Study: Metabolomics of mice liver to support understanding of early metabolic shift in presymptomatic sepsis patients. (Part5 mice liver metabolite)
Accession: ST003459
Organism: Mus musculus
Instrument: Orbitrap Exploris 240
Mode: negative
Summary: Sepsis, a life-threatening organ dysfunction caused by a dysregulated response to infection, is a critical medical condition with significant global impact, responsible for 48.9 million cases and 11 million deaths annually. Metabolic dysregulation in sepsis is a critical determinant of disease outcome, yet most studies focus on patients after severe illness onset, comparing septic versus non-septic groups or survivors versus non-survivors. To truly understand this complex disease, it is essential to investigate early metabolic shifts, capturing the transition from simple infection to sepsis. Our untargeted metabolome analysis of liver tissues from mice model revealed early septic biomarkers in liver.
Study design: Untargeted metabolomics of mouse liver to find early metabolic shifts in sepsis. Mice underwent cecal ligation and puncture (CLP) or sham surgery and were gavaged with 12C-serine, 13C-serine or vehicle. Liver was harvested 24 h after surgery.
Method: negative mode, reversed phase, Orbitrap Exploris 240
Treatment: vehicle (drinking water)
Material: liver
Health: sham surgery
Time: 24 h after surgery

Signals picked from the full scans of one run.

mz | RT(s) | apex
381.155 | 354 | 1.2e5
408.174 | 354 | 9.2e4
331.178 | 354 | 5.5e4
238.875 | 354 | 5.3e4
183.848 | 355 | 2.4e5
185.845 | 355 | 1.6e5
149.887 | 355 | 1.2e5
345.178 | 355 | 1.0e5
153.900 | 355 | 1.0e5
163.847 | 355 | 6.5e4
204.897 | 355 | 5.4e4
318.110 | 355 | 5.1e4
199.887 | 355 | 4.4e4
157.872 | 356 | 1.4e5
343.130 | 356 | 7.5e4
358.198 | 356 | 6.7e4
308.864 | 356 | 6.3e4
364.049 | 357 | 3.4e5
354.021 | 357 | 2.1e5
311.107 | 357 | 1.9e5
356.018 | 357 | 1.5e5
366.046 | 357 | 1.1e5
355.029 | 357 | 1.1e5
329.081 | 357 | 8.2e4
319.052 | 357 | 8.2e4
357.025 | 357 | 7.1e4
286.177 | 357 | 6.9e4
481.144 | 358 | 1.3e5
808.444 | 358 | 5.2e4
699.424 | 358 | 2.6e5
313.049 | 358 | 1.0e5
358.047 | 358 | 9.9e4
722.929 | 358 | 6.6e4
332.146 | 358 | 5.2e4
865.383 | 358 | 5.1e4
349.026 | 358 | 4.7e4
241.119 | 359 | 1.1e5
281.112 | 359 | 9.9e4
373.123 | 359 | 9.3e4
348.018 | 359 | 5.9e4
535.266 | 359 | 5.7e4
444.211 | 359 | 4.9e4
407.157 | 360 | 3.2e5
350.172 | 360 | 2.1e5
330.204 | 360 | 8.1e4
267.081 | 360 | 1.2e5
458.226 | 360 | 8.1e4
391.946 | 360 | 5.8e4
947.507 | 360 | 5.5e4
130.087 | 361 | 1.8e5
267.096 | 361 | 1.3e5
359.107 | 361 | 1.2e5
344.031 | 361 | 1.0e5
488.266 | 361 | 9.4e4
345.039 | 361 | 8.7e4
506.223 | 361 | 7.4e4
299.034 | 361 | 6.6e4
414.186 | 362 | 2.2e5
332.125 | 362 | 1.2e5
336.169 | 362 | 7.0e4
288.157 | 362 | 6.3e4
651.782 | 362 | 5.7e4
791.442 | 362 | 5.1e4
582.192 | 362 | 5.0e4
240.135 | 362 | 1.2e5
308.138 | 362 | 6.7e4
373.173 | 362 | 5.8e4
408.077 | 362 | 5.3e4
321.985 | 363 | 2.6e5
332.014 | 363 | 2.2e5
347.089 | 363 | 1.7e5
199.109 | 363 | 1.7e5
357.961 | 363 | 1.4e5
579.830 | 363 | 1.2e5
536.200 | 363 | 1.0e5
322.993 | 363 | 9.2e4
323.981 | 363 | 8.3e4
734.385 | 363 | 7.5e4
359.958 | 363 | 7.4e4
287.016 | 363 | 6.0e4
361.155 | 363 | 5.8e4
318.167 | 363 | 5.7e4
817.434 | 363 | 5.5e4
350.021 | 364 | 1.1e5
339.992 | 364 | 9.7e4
526.211 | 364 | 7.2e4
438.073 | 364 | 5.5e4
407.144 | 364 | 5.3e4
375.969 | 364 | 4.2e4
467.263 | 364 | 3.1e5
715.419 | 364 | 1.1e5
604.228 | 364 | 6.3e4
320.129 | 365 | 1.3e5
423.037 | 365 | 1.3e5
671.369 | 365 | 1.2e5
248.887 | 365 | 1.2e5
334.144 | 365 | 8.6e4
378.038 | 365 | 6.5e4
171.012 | 365 | 6.2e4
866.485 | 365 | 5.0e4
569.368 | 365 | 4.6e4
126.881 | 366 | 3.2e5
193.877 | 366 | 1.5e5
318.149 | 366 | 1.1e5
302.172 | 366 | 9.2e4
316.188 | 366 | 6.8e4
582.290 | 366 | 5.9e4
212.002 | 366 | 5.6e4
405.251 | 366 | 4.9e4
366.167 | 366 | 4.3e4
708.383 | 366 | 1.7e5
354.021 | 366 | 1.3e5
444.196 | 366 | 1.1e5
356.018 | 366 | 8.4e4
599.317 | 367 | 1.2e5
357.251 | 367 | 1.1e5
674.343 | 367 | 5.9e4
406.050 | 368 | 3.2e5
288.157 | 368 | 3.2e5
221.093 | 368 | 3.0e5
396.022 | 368 | 2.1e5
346.162 | 368 | 1.8e5
375.121 | 368 | 1.2e5
315.117 | 368 | 1.2e5
385.993 | 368 | 9.8e4
320.162 | 368 | 9.7e4
398.018 | 368 | 7.3e4
201.124 | 368 | 6.5e4
156.103 | 368 | 5.3e4
247.130 | 368 | 5.1e4
408.178 | 368 | 4.9e4
493.116 | 368 | 4.8e4
636.343 | 368 | 2.8e5
274.120 | 368 | 1.4e5
358.198 | 368 | 9.7e4
703.379 | 368 | 7.8e4
491.291 | 368 | 6.6e4
237.101 | 368 | 4.4e4
260.104 | 369 | 2.6e5
348.005 | 369 | 2.6e5
300.193 | 369 | 2.5e5
459.319 | 369 | 2.3e5
349.013 | 369 | 2.3e5
414.186 | 369 | 1.1e5
364.188 | 369 | 1.1e5
555.279 | 369 | 1.1e5
338.984 | 369 | 1.0e5
271.070 | 369 | 8.2e4
350.172 | 369 | 8.1e4
407.144 | 369 | 7.8e4
337.976 | 369 | 6.1e4
357.025 | 369 | 5.9e4
431.288 | 369 | 5.8e4
417.000 | 369 | 5.3e4
464.166 | 369 | 4.3e4
364.049 | 370 | 2.5e5
385.257 | 370 | 1.8e5
366.215 | 370 | 1.3e5
319.052 | 370 | 1.2e5
329.081 | 370 | 1.0e5
355.028 | 370 | 9.7e4
366.046 | 370 | 9.6e4
402.149 | 370 | 9.1e4
438.073 | 370 | 8.7e4
343.148 | 370 | 8.0e4
297.143 | 370 | 6.9e4
145.051 | 370 | 6.9e4
428.045 | 370 | 6.0e4
558.236 | 370 | 5.4e4
398.187 | 370 | 4.4e4
485.224 | 370 | 4.4e4
548.208 | 370 | 4.4e4
328.073 | 370 | 4.3e4
552.783 | 370 | 9.8e4
318.167 | 370 | 5.9e4
615.822 | 370 | 4.4e4
142.051 | 371 | 1.5e5
315.927 | 371 | 1.4e5
148.044 | 371 | 1.4e5
279.951 | 371 | 1.3e5
334.977 | 371 | 1.2e5
317.924 | 371 | 1.1e5
289.980 | 371 | 1.1e5
859.401 | 371 | 1.0e5
181.051 | 371 | 9.4e4
117.056 | 371 | 8.0e4
325.956 | 371 | 7.9e4
324.948 | 371 | 6.1e4
326.029 | 371 | 5.8e4
234.061 | 371 | 5.5e4
258.042 | 371 | 5.5e4
370.953 | 371 | 4.4e4
399.225 | 371 | 4.3e4
364.036 | 372 | 2.9e5
354.008 | 372 | 2.6e5
379.112 | 372 | 2.1e5
359.974 | 372 | 2.0e5
389.984 | 372 | 1.2e5
361.971 | 372 | 1.2e5
335.034 | 372 | 1.1e5
